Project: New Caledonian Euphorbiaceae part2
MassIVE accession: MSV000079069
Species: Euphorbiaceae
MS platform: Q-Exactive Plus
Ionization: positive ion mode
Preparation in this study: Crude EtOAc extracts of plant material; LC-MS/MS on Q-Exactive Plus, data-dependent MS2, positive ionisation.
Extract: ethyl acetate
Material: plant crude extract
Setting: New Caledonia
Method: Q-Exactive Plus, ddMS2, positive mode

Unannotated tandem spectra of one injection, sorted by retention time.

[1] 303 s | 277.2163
"m/z","RelativeIntensity"
"93.0704","1000"
"107.0859","744"
"121.1013","553"
"81.0704","514"
"79.0548","503"
"277.2159","491"
"95.0860","483"
"135.1168","478"
"67.0549","444"
"69.0705","322"
"109.1015","315"
"91.0546","258"
"149.1328","246"
"83.0861","240"
"133.1014","233"
"147.1168","213"
"55.0549","208"
"119.0857","208"
"105.0703","191"
"161.1325","151"
"111.0808","144"
"57.0704","135"

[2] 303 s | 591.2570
"m/z","RelativeIntensity"
"315.1202","1000"
"299.1253","829"
"591.2573","135"
"316.1233","61"
"300.1277","59"
"231.0628","39"
"284.1017","31"

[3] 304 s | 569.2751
"m/z","RelativeIntensity"
"223.0964","1000"
"181.0860","288"
"209.0807","181"
"237.1113","108"
"195.1016","87"
"224.1001","75"
"211.0960","69"
"219.1021","61"
"191.0697","61"
"193.0857","58"
"205.0852","58"
"119.0856","50"
"283.1326","47"
"315.1588","42"
"341.1731","42"
"221.0811","38"
"301.1432","37"
"249.1115","36"
"297.1482","35"
"131.0857","31"
"208.0729","30"
"326.1526","23"

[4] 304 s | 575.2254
"m/z","RelativeIntensity"
"575.2243","1000"
"243.0628","515"
"545.1785","312"
"340.1269","106"
"231.0627","75"
"229.0472","59"
"325.1049","54"
"297.1107","43"
"557.2167","21"
"546.1842","20"
"244.0669","18"
"529.1814","14"
"283.0948","13"
"269.0792","11"
"65.0259","11"

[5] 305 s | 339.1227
"m/z","RelativeIntensity"
"289.0858","1000"
"306.0884","711"
"231.0805","675"
"135.0441","569"
"259.0755","489"
"177.0544","387"
"321.1114","386"
"149.0600","355"
"261.0908","330"
"157.0648","327"
"55.0186","291"
"131.0494","287"
"263.1062","286"
"292.0730","281"
"199.0759","278"
"291.1014","209"
"161.0593","202"
"147.0438","200"
"189.0905","188"
"223.0962","177"
"277.0489","173"
"277.0850","163"

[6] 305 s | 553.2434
"m/z","RelativeIntensity"
"223.0963","1000"
"301.1435","673"
"209.0806","418"
"181.0861","362"
"311.1277","346"
"237.1112","267"
"259.1322","221"
"221.0808","216"
"219.1019","214"
"343.1542","213"
"299.1273","212"
"283.1331","200"
"191.0700","182"
"135.0799","174"
"285.1140","170"
"287.1273","169"
"286.1191","156"
"269.1171","154"
"243.1019","147"
"257.1170","141"
"179.0704","139"
"224.0996","137"

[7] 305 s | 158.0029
"m/z","RelativeIntensity"
"125.0026","1000"
"106.9922","918"
"97.0080","330"
"115.9643","313"
"78.9975","176"
"117.9597","151"
"74.9381","122"
"128.9509","113"
"55.9351","95"
"76.9335","52"
"133.9746","51"
"135.9453","50"
"102.0917","40"
"92.9485","34"
"146.9612","29"
"135.9699","26"
"90.9481","22"
"158.0028","21"
"153.9559","21"
"148.0184","20"

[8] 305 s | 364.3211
"m/z","RelativeIntensity"
"91.0546","1000"
"256.2633","555"
"272.2580","353"
"364.3207","272"
"242.2476","122"
"88.0760","85"
"102.0916","55"
"118.0866","49"
"257.2666","46"
"57.0705","40"
"254.2479","35"
"71.0861","35"
"89.0600","34"
"92.0580","31"

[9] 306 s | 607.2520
"m/z","RelativeIntensity"
"575.2252","1000"
"519.1990","191"
"576.2286","164"
"607.2521","109"
"243.0627","95"
"341.1357","69"
"231.0627","63"
"271.0934","62"
"229.0473","49"
"547.2209","46"
"573.2473","44"
"299.1253","37"
"244.0693","33"
"327.1190","29"
"257.0784","29"
"559.2347","29"
"353.1364","26"
"505.1849","25"
"367.1520","23"
"340.1282","22"
"545.1775","20"

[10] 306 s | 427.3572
"m/z","RelativeIntensity"
"95.0859","1000"
"137.1325","720"
"81.0704","637"
"109.1015","488"
"123.1170","415"
"135.1169","307"
"121.1015","290"
"107.0859","282"
"161.1325","240"
"147.1165","215"
"149.1326","207"
"159.1167","205"
"133.1012","204"
"119.0856","200"
"187.1482","189"
"173.1326","183"
"93.0704","183"
"69.0706","182"
"145.1013","174"
"185.1325","161"
"163.1480","151"
"201.1645","149"

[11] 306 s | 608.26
"m/z","RelativeIntensity"
"575.2251","1000"
"576.2286","669"
"519.1992","211"
"243.0627","152"
"520.2024","122"
"341.1351","95"
"231.0626","78"
"577.2327","75"
"271.0941","72"
"229.0468","57"
"608.2530","53"
"244.0687","50"
"573.2454","49"
"547.2024","44"
"299.1245","40"
"548.2283","34"
"340.1270","34"
"505.1831","33"
"327.1205","31"
"574.2520","31"
"257.0786","29"
"309.1099","27"

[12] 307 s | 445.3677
"m/z","RelativeIntensity"
"95.0859","1000"
"161.1324","775"
"135.1169","735"
"107.0858","705"
"109.1015","701"
"81.0703","693"
"201.1637","647"
"191.1792","640"
"163.1480","613"
"121.1013","603"
"147.1168","587"
"189.1636","565"
"133.1012","557"
"145.1011","551"
"119.0857","534"
"175.1481","505"
"187.1479","486"
"64.0163","475"
"159.1168","461"
"105.0701","427"
"149.1324","421"
"203.1794","404"

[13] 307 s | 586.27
"m/z","RelativeIntensity"
"237.1120","1000"
"223.0962","960"
"289.1068","641"
"95.0860","584"
"304.1305","488"
"289.1431","475"
"287.1269","375"
"219.1015","364"
"181.0860","260"
"209.0809","250"
"261.1123","237"
"238.1155","227"
"290.1102","204"
"290.1470","199"
"224.1000","193"
"305.1329","191"
"237.0766","188"
"299.1286","169"
"257.1168","162"
"288.1317","158"
"247.0962","155"
"297.1472","149"

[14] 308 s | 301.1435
"m/z","RelativeIntensity"
"283.1328","1000"
"252.1143","354"
"301.1432","299"
"259.1331","289"
"268.1092","262"
"223.1117","167"
"270.1249","155"
"271.0958","151"
"286.1199","149"
"255.1385","104"
"251.1069","102"
"208.0884","85"
"284.1355","76"
"193.1011","69"
"253.0861","68"
"255.1018","66"
"253.1193","65"
"244.1093","63"
"271.1316","60"
"240.1142","59"
"104.0709","45"
"209.0954","25"

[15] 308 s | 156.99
"m/z","RelativeIntensity"
"115.9643","1000"
"125.0027","550"
"106.9923","467"
"74.9381","308"
"133.9747","169"
"97.0080","168"
"92.9485","86"
"78.9976","85"

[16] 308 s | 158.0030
"m/z","RelativeIntensity"
"125.0026","1000"
"106.9922","920"
"115.9643","339"
"97.0079","310"
"78.9975","176"
"117.9596","171"
"74.9381","122"
"128.9508","114"
"55.9351","91"
"76.9335","57"
"133.9746","56"
"135.9454","55"
"92.9484","45"
"102.0917","41"
"146.9612","31"
"135.9702","30"
"158.0032","23"
"130.0081","21"
"90.9481","21"

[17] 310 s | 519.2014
"m/z","RelativeIntensity"
"177.0546","1000"
"63.9785","466"
"145.0282","377"
"337.1054","172"
"137.0597","152"
"295.0972","53"
"209.0813","50"
"309.1116","47"
"178.0579","44"
"297.1106","42"
"265.0866","34"
"151.0760","34"
"114.1486","33"
"277.0842","32"
"325.6888","32"
"95.0859","31"
"95.0498","30"
"185.9190","28"
"351.1232","27"
"107.0856","23"

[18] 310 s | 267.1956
"m/z","RelativeIntensity"
"71.0861","1000"
"99.0808","440"
"151.1121","155"
"149.0960","104"
"133.1014","94"
"81.0702","93"
"95.0858","83"
"91.0546","42"
"252.1505","40"
"135.0806","39"
"55.0549","38"
"83.0858","38"
"93.0702","33"
"109.1010","33"
"167.1057","32"
"61.0111","28"
"57.0707","28"
"67.0548","27"
"220.8842","27"
"69.0703","27"
"119.0855","26"
"220.9065","26"

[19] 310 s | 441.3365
"m/z","RelativeIntensity"
"95.0859","1000"
"137.1325","954"
"81.0704","713"
"123.1170","468"
"109.1015","433"
"215.1431","191"
"121.1013","182"
"69.0705","154"
"135.1169","154"
"107.0859","140"
"147.1168","138"
"149.1325","138"
"199.1479","137"
"57.0706","133"
"173.1325","128"
"133.1013","127"
"185.1326","118"
"187.1479","115"
"83.0861","115"
"159.1170","112"
"161.1328","110"
"227.1794","102"

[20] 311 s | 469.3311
"m/z","RelativeIntensity"
"95.0859","1000"
"121.1013","901"
"107.0858","792"
"137.0961","747"
"161.1326","743"
"109.1015","737"
"133.1013","595"
"119.0859","507"
"173.1325","485"
"147.1167","477"
"81.0704","473"
"189.1638","466"
"159.1171","459"
"149.0960","399"
"187.1483","392"
"199.1484","353"
"175.1479","346"
"135.1169","341"
"203.1794","320"
"123.1168","318"
"93.0702","308"
"201.1639","308"

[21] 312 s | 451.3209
"m/z","RelativeIntensity"
"133.1012","1000"
"121.1012","982"
"173.1326","913"
"137.0961","875"
"159.1168","778"
"147.1169","752"
"161.1323","693"
"149.0961","680"
"107.0858","652"
"109.1013","616"
"187.1479","607"
"119.0857","569"
"297.1111","560"
"135.0803","522"
"163.1481","503"
"95.0860","502"
"145.1012","483"
"215.1426","478"
"203.1428","459"
"175.1480","443"
"189.1276","428"
"185.1323","410"

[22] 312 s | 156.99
"m/z","RelativeIntensity"
"115.9643","1000"
"125.0026","550"
"106.9922","468"
"74.9381","313"
"133.9747","178"
"97.0080","168"
"92.9485","96"
"78.9976","90"
"116.9729","20"

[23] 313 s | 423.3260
"m/z","RelativeIntensity"
"187.1479","1000"
"95.0860","910"
"109.1013","843"
"107.0857","811"
"121.1014","779"
"119.0856","723"
"81.0703","670"
"135.1168","652"
"201.1638","622"
"175.1482","618"
"133.1011","607"
"159.1168","545"
"161.1324","537"
"173.1326","511"
"147.1166","496"
"145.1009","485"
"123.1169","482"
"423.3210","462"
"69.0704","413"
"105.0704","404"
"149.1321","403"
"93.0702","396"

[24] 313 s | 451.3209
"m/z","RelativeIntensity"
"133.1012","1000"
"107.0859","818"
"95.0859","745"
"121.1013","729"
"147.1167","717"
"173.1327","705"
"159.1169","678"
"109.1014","669"
"161.1321","660"
"187.1482","606"
"119.0857","605"
"149.0960","590"
"135.1169","524"
"185.1320","515"
"175.1481","514"
"145.1011","494"
"135.0808","494"
"137.0958","479"
"201.1642","476"
"81.0702","469"
"171.1166","437"
"189.1635","380"

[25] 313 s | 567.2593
"m/z","RelativeIntensity"
"223.0963","1000"
"181.0858","184"
"209.0806","108"
"208.0728","64"
"224.0995","57"
"193.0858","55"
"191.0703","54"
"211.0965","43"
"237.1114","39"
"165.0912","35"
"178.0625","32"
"297.1478","31"
"299.1273","31"
"195.1014","26"
"135.0805","26"
"315.1571","25"
"257.1169","23"
"283.1320","21"
"169.0860","21"

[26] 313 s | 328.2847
"m/z","RelativeIntensity"
"74.0606","1000"
"226.2168","153"
"60.0451","98"
"95.0860","48"
"81.0704","27"
"69.0703","25"
"121.1011","25"
"57.0706","23"
"109.1013","21"
"135.1170","20"
"72.0449","20"

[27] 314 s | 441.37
"m/z","RelativeIntensity"
"95.0860","1000"
"109.1015","767"
"107.0858","676"
"121.1014","624"
"135.1169","587"
"81.0705","576"
"123.1170","524"
"147.1168","474"
"133.1015","433"
"137.1326","427"
"149.1326","421"
"119.0859","405"
"187.1483","374"
"161.1324","372"
"159.1167","354"
"175.1480","329"
"189.1633","323"
"64.0613","317"
"105.0702","287"
"173.1325","276"
"163.1479","262"
"201.1634","256"

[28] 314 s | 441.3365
"m/z","RelativeIntensity"
"95.0859","1000"
"109.1014","751"
"121.1013","670"
"107.0858","650"
"81.0704","542"
"135.1168","542"
"149.1323","450"
"133.1012","441"
"147.1167","419"
"161.1323","419"
"123.1171","417"
"187.1481","398"
"119.0857","377"
"175.1481","352"
"189.1634","333"
"173.1320","320"
"159.1168","320"
"137.1325","313"
"93.0702","281"
"203.1798","235"
"201.1634","232"
"145.1011","231"

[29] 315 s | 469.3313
"m/z","RelativeIntensity"
"187.1483","1000"
"121.1012","932"
"95.0859","852"
"133.1013","836"
"119.0859","830"
"173.1322","803"
"107.0858","792"
"201.1635","780"
"109.1015","727"
"175.1481","679"
"161.1326","630"
"147.1165","620"
"135.1170","620"
"145.1010","575"
"405.3152","525"
"171.1173","441"
"81.0703","428"
"123.1169","423"
"199.1484","405"
"163.1478","389"
"185.1322","387"
"159.1169","379"

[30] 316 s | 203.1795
"m/z","RelativeIntensity"
"203.1792","1000"
"147.1167","589"
"95.0859","573"
"119.0857","568"
"84.9601","544"
"109.1014","450"
"107.0858","395"
"133.1011","387"
"105.0701","350"
"175.1478","232"
"64.0268","229"
"161.1326","225"
"81.0703","221"
"121.1014","181"
"93.0703","147"
"162.9733","115"
"69.0704","114"
"123.1167","108"
"180.9845","99"
"91.0545","62"
"116.9516","53"
"57.0704","33"

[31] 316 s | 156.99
"m/z","RelativeIntensity"
"115.9643","1000"
"125.0026","450"
"106.9922","385"
"74.9381","314"
"133.9747","169"
"97.0080","138"
"92.9485","92"
"78.9975","81"

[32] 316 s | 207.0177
"m/z","RelativeIntensity"
"115.9642","1000"
"133.9746","210"
"184.9691","192"
"174.9843","36"
"95.0859","32"

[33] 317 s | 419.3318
"m/z","RelativeIntensity"
"419.3305","1000"
"135.1168","729"
"121.1014","728"
"95.0859","703"
"107.0858","594"
"123.1170","544"
"161.1324","544"
"109.1015","518"
"133.1012","506"
"149.1325","501"
"201.1274","485"
"81.0705","474"
"119.0857","471"
"173.1329","452"
"159.1165","410"
"147.1167","394"
"63.9836","390"
"213.1641","378"
"175.1484","378"
"201.1643","372"
"185.1322","345"
"187.1478","338"

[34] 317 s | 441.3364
"m/z","RelativeIntensity"
"95.0860","1000"
"121.1014","744"
"107.0857","724"
"109.1018","724"
"81.0703","708"
"133.1015","689"
"177.1274","679"
"159.1171","599"
"135.1168","556"
"149.1327","541"
"161.1322","535"
"175.1485","511"
"147.1172","490"
"123.1171","467"
"119.0859","448"
"173.1331","447"
"93.0703","418"
"145.1011","384"
"69.0704","320"
"137.1325","302"
"199.1485","281"
"205.1589","279"

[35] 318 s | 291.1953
"m/z","RelativeIntensity"
"95.0496","1000"
"67.0549","395"
"81.0706","291"
"93.0704","224"
"131.0859","222"
"79.0549","202"
"105.0701","172"
"121.0648","169"
"95.0859","167"
"69.0704","164"
"91.0546","159"
"147.0808","157"
"107.0859","143"
"133.1014","139"
"145.1014","130"
"55.0550","125"
"107.0494","76"
"291.1940","68"
"143.0854","67"
"121.1015","65"
"161.0962","61"
"135.1172","60"

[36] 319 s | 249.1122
"m/z","RelativeIntensity"
"249.1119","1000"
"219.0655","257"
"231.1013","228"
"193.0493","156"
"181.0493","144"
"69.0705","142"
"207.1018","81"
"189.0908","74"
"213.0903","55"
"81.0702","54"
"226.9270","50"
"121.1013","46"
"147.1162","28"
"189.0545","27"
"207.0651","26"
"95.0859","25"
"217.0855","25"
"163.0385","24"
"107.0860","21"
"119.0854","20"
"175.0751","20"
"161.0599","19"

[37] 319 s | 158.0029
"m/z","RelativeIntensity"
"125.0026","1000"
"106.9922","973"
"115.9643","383"
"97.0080","323"
"117.9597","188"
"78.9975","177"
"74.9381","152"
"128.9509","101"
"55.9351","88"
"133.9747","68"
"102.0917","59"
"76.9335","58"
"92.9485","45"
"135.9454","44"
"146.9613","32"
"135.9699","30"
"130.0080","26"
"94.9438","23"
"148.0185","22"
"116.9607","21"

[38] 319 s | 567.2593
"m/z","RelativeIntensity"
"223.0962","1000"
"181.0859","499"
"209.0806","303"
"237.1113","153"
"205.0858","140"
"191.0699","130"
"299.1279","129"
"315.1578","128"
"237.0744","123"
"247.0956","117"
"193.0861","114"
"233.0807","89"
"297.1491","87"
"195.1016","79"
"313.1443","74"
"301.1432","68"
"283.1318","67"
"219.1016","66"
"224.0992","61"
"147.0805","60"
"257.1168","39"
"211.0972","37"

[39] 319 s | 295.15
"m/z","RelativeIntensity"
"223.0963","1000"
"181.0856","119"
"277.1434","75"
"224.0997","70"
"211.0966","50"
"193.0859","50"
"205.0854","46"
"67.0548","46"
"208.0735","36"
"95.0860","33"
"65.0444","31"
"191.0702","30"
"85.0650","27"
"57.0703","25"
"81.0701","23"
"121.1011","22"
"209.0804","22"
"107.0855","21"
"109.1013","21"
"93.0700","20"
"218.8681","20"

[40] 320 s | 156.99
"m/z","RelativeIntensity"
"115.9643","1000"
"125.0027","475"
"106.9923","420"
"74.9381","334"
"133.9747","182"
"97.0080","151"
"92.9485","106"
"78.9976","82"
"116.9728","22"

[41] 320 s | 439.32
"m/z","RelativeIntensity"
"95.0859","1000"
"121.1012","897"
"109.1013","770"
"147.1170","592"
"173.1323","564"
"107.0860","562"
"135.1168","559"
"133.1011","555"
"201.1273","545"
"81.0704","536"
"123.1171","457"
"119.0856","446"
"93.0702","435"
"187.1483","434"
"149.1329","427"
"161.1327","411"
"175.1479","395"
"159.1167","385"
"105.0702","380"
"145.1008","345"
"185.1333","345"
"203.1791","339"

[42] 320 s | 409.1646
"m/z","RelativeIntensity"
"377.1383","1000"
"336.1354","332"
"367.1542","270"
"378.1417","125"
"335.1276","93"
"362.1151","55"
"347.0913","46"
"368.1570","39"
"337.1388","33"
"109.1016","30"
"81.0704","27"
"95.0859","26"
"121.1015","23"
"107.0858","22"

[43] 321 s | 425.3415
"m/z","RelativeIntensity"
"95.0859","1000"
"161.1322","731"
"121.1013","666"
"109.1014","601"
"133.1013","598"
"135.1170","572"
"107.0858","567"
"81.0704","562"
"147.1169","547"
"119.0859","466"
"189.1642","449"
"149.1327","392"
"93.0704","340"
"123.1169","333"
"105.0700","316"
"63.9876","315"
"159.1172","312"
"163.1481","298"
"191.1790","286"
"175.1479","277"
"69.0704","267"
"137.1326","263"

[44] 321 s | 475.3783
"m/z","RelativeIntensity"
"217.1590","1000"
"123.1170","896"
"109.1016","840"
"95.0860","799"
"135.1168","572"
"135.0808","475"
"121.1014","444"
"149.0961","406"
"149.1328","391"
"133.1012","387"
"107.0859","357"
"119.0857","326"
"81.0705","322"
"147.1169","321"
"161.1327","239"
"199.1480","238"
"205.1586","236"
"175.1485","229"
"189.1641","215"
"187.1480","215"
"111.0809","206"
"203.1431","203"

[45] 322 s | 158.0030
"m/z","RelativeIntensity"
"125.0027","1000"
"106.9923","910"
"115.9643","427"
"97.0080","308"
"117.9597","227"
"78.9976","174"
"74.9381","163"
"128.9509","93"
"133.9747","76"
"55.9351","75"
"76.9335","69"
"102.0918","55"
"92.9485","51"
"135.9454","42"
"135.9700","41"
"158.0031","25"
"148.0186","24"
"130.0081","23"
"146.9615","22"
"64.0204","22"

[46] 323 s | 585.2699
"m/z","RelativeIntensity"
"223.0964","1000"
"237.1116","608"
"209.0808","344"
"297.1483","282"
"181.0861","280"
"95.0860","275"
"219.1014","259"
"304.1299","186"
"289.1072","182"
"315.1589","174"
"289.1433","161"
"237.0764","141"
"195.1016","134"
"247.0960","134"
"191.0705","89"
"273.1481","86"
"341.1749","84"
"283.1316","81"
"223.0606","78"
"205.0858","75"
"261.1112","74"
"266.1302","73"

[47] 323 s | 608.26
"m/z","RelativeIntensity"
"575.2252","1000"
"576.2290","689"
"243.0627","534"
"299.1252","416"
"231.0628","332"
"519.1977","199"
"589.2416","185"
"520.2014","147"
"300.1290","141"
"64.0302","116"
"244.0670","112"
"271.0934","104"
"590.2445","103"
"64.0264","102"
"341.1364","88"
"223.0956","84"
"531.1964","79"
"325.1411","75"
"229.0474","64"
"353.1361","64"
"577.2272","64"
"283.0933","59"

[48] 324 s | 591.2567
"m/z","RelativeIntensity"
"591.2558","1000"
"315.1201","487"
"231.0627","419"
"299.1249","392"
"243.0630","98"
"341.1361","84"
"573.2447","83"
"353.1373","73"
"561.2153","71"
"271.0937","61"
"545.2128","60"
"559.2252","46"
"543.1965","28"
"339.1581","27"
"300.1290","27"
"367.1511","26"
"355.1511","25"
"325.1386","25"
"316.1243","24"
"255.1001","21"
"246.0862","21"
"337.1408","20"

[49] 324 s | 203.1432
"m/z","RelativeIntensity"
"203.1431","1000"
"143.0855","787"
"185.1324","304"
"157.1012","259"
"84.9602","245"
"105.0702","188"
"147.1169","151"
"159.1167","140"
"119.0858","124"
"119.0492","99"
"95.0861","91"
"107.0859","91"
"109.1017","87"
"145.1015","75"
"133.1010","70"
"162.9735","69"
"161.1319","61"
"180.9840","60"
"81.0704","58"
"93.0703","51"
"121.1013","51"
"144.0892","50"

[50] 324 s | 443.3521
"m/z","RelativeIntensity"
"219.1380","1000"
"95.0860","867"
"203.1430","767"
"135.1170","653"
"109.1016","595"
"217.1589","565"
"121.1013","516"
"407.3315","501"
"191.1795","484"
"107.0859","438"
"81.0705","415"
"161.1324","412"
"159.1170","400"
"119.0857","396"
"123.1171","389"
"147.1164","351"
"133.1013","337"
"163.1483","333"
"175.1482","327"
"189.1638","315"
"149.1324","284"
"135.0804","279"

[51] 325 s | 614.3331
"m/z","RelativeIntensity"
"223.0964","1000"
"181.0854","257"
"297.1479","246"
"237.1122","206"
"209.0810","180"
"315.1588","168"
"211.0962","153"
"341.1755","113"
"119.0861","64"
"219.1005","57"
"249.1104","53"
"191.0706","52"
"224.1009","51"
"193.0853","50"
"326.1500","40"
"299.1618","37"
"266.1302","36"
"234.0136","35"
"263.1283","34"
"287.1273","33"
"81.0702","33"
"283.1320","30"

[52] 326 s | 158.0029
"m/z","RelativeIntensity"
"125.0027","1000"
"106.9923","884"
"115.9643","432"
"97.0080","298"
"117.9597","215"
"78.9976","166"
"74.9381","166"
"128.9509","82"
"133.9747","76"
"55.9351","67"
"76.9335","63"
"102.0917","53"
"92.9485","52"
"135.9702","44"
"135.9456","39"
"146.9610","29"
"148.0183","26"
"94.9439","24"
"130.0078","22"
"63.0028","21"

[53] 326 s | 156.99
"m/z","RelativeIntensity"
"115.9643","1000"
"125.0027","364"
"106.9923","345"
"74.9381","316"
"133.9747","171"
"97.0080","120"
"92.9485","96"
"78.9976","69"

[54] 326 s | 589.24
"m/z","RelativeIntensity"
"589.2401","1000"
"505.1835","212"
"543.1990","140"
"231.0632","70"
"531.2018","33"
"559.2057","30"
"223.0957","25"
"335.1268","21"
"545.2120","21"
"529.1873","20"
"280.9361","19"
"216.1536","16"
"76.9511","16"

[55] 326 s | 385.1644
"m/z","RelativeIntensity"
"297.1117","1000"
"297.1481","805"
"298.1193","327"
"165.0546","287"
"284.1039","214"
"266.1297","156"
"325.1418","151"
"265.1219","98"
"299.1228","87"
"283.0966","71"
"298.1518","66"
"310.1181","60"
"282.1239","57"
"234.1035","43"
"251.1056","40"
"250.0989","36"
"267.1006","36"
"309.1113","35"
"324.1345","35"
"159.0806","31"
"282.0885","28"

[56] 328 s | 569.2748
"m/z","RelativeIntensity"
"223.0962","1000"
"289.1434","322"
"181.0858","259"
"274.1198","178"
"209.0808","138"
"275.1273","120"
"297.1479","116"
"237.1114","113"
"247.0959","78"
"271.1325","78"
"224.1000","72"
"219.1016","65"
"205.0860","59"
"247.1319","56"
"191.0700","53"
"193.0863","45"
"315.1591","44"
"195.1014","43"
"233.0798","42"
"266.1304","41"
"211.0962","38"
"64.9416","36"

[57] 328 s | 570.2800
"m/z","RelativeIntensity"
"223.0962","1000"
"181.0857","301"
"289.1433","212"
"224.0996","188"
"237.1116","157"
"297.1482","149"
"274.1197","139"
"209.0807","116"
"247.0960","99"
"275.1265","78"
"315.1590","76"
"219.1010","69"
"195.1016","68"
"191.0704","60"
"290.1455","57"
"266.1311","56"
"193.0857","55"
"271.1329","51"
"247.1314","47"
"182.0895","46"
"211.0959","44"
"298.1534","42"

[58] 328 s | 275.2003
"m/z","RelativeIntensity"
"81.0703","1000"
"133.1011","858"
"275.2001","744"
"105.0701","721"
"109.0651","709"
"119.0856","686"
"147.1166","562"
"91.0546","526"
"95.0859","432"
"93.0702","406"
"79.0547","340"
"67.0548","333"
"107.0857","325"
"131.0855","313"
"121.1014","263"
"159.1169","254"
"145.1011","250"
"219.1741","244"
"69.0705","222"
"161.1321","175"
"55.0549","172"
"83.0859","168"

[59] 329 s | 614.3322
"m/z","RelativeIntensity"
"223.0963","1000"
"297.1483","370"
"237.1115","332"
"315.1586","287"
"289.1431","254"
"181.0858","235"
"219.1014","135"
"209.0806","122"
"263.1273","97"
"273.1473","91"
"274.1198","85"
"266.1295","74"
"195.1012","71"
"247.1322","69"
"341.1730","68"
"247.0961","59"
"224.0995","56"
"211.0963","54"
"298.1512","46"
"283.1329","45"
"221.0806","39"
"301.1457","34"

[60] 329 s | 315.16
"m/z","RelativeIntensity"
"297.1482","1000"
"187.1117","680"
"266.1298","462"
"315.1587","321"
"273.1485","311"
"213.0908","216"
"282.1247","197"
"285.1125","178"
"298.1513","119"
"237.1271","117"
"227.1434","107"
"199.1121","102"
"222.1033","88"
"269.1179","80"
"60.0451","77"
"255.1380","76"
"267.1337","71"
"250.0990","70"
"258.1255","66"
"265.1220","59"
"267.1034","45"
"300.1349","40"

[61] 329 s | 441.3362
"m/z","RelativeIntensity"
"219.1377","1000"
"95.0858","745"
"109.1013","594"
"107.0859","447"
"121.1013","440"
"135.1167","437"
"119.0855","416"
"201.1273","388"
"147.1167","382"
"133.1011","361"
"81.0704","345"
"159.1165","321"
"123.1168","295"
"161.1319","292"
"173.1320","288"
"187.1477","287"
"201.1631","282"
"149.1323","277"
"189.1635","269"
"175.1480","267"
"145.1011","249"
"69.0703","188"

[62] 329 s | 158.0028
"m/z","RelativeIntensity"
"125.0027","1000"
"106.9923","880"
"115.9643","454"
"97.0080","314"
"117.9597","238"
"74.9381","175"
"78.9976","160"
"133.9747","83"
"76.9335","78"
"128.9509","76"
"55.9351","68"
"92.9485","58"
"102.0917","53"
"135.9699","44"
"135.9455","41"
"146.9611","25"
"130.0081","25"
"158.0028","23"
"148.0185","23"
"94.9440","23"

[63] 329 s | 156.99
"m/z","RelativeIntensity"
"115.9643","1000"
"125.0026","388"
"106.9922","374"
"74.9381","313"
"133.9746","183"
"97.0079","123"
"92.9485","95"
"78.9975","67"
"116.9728","20"
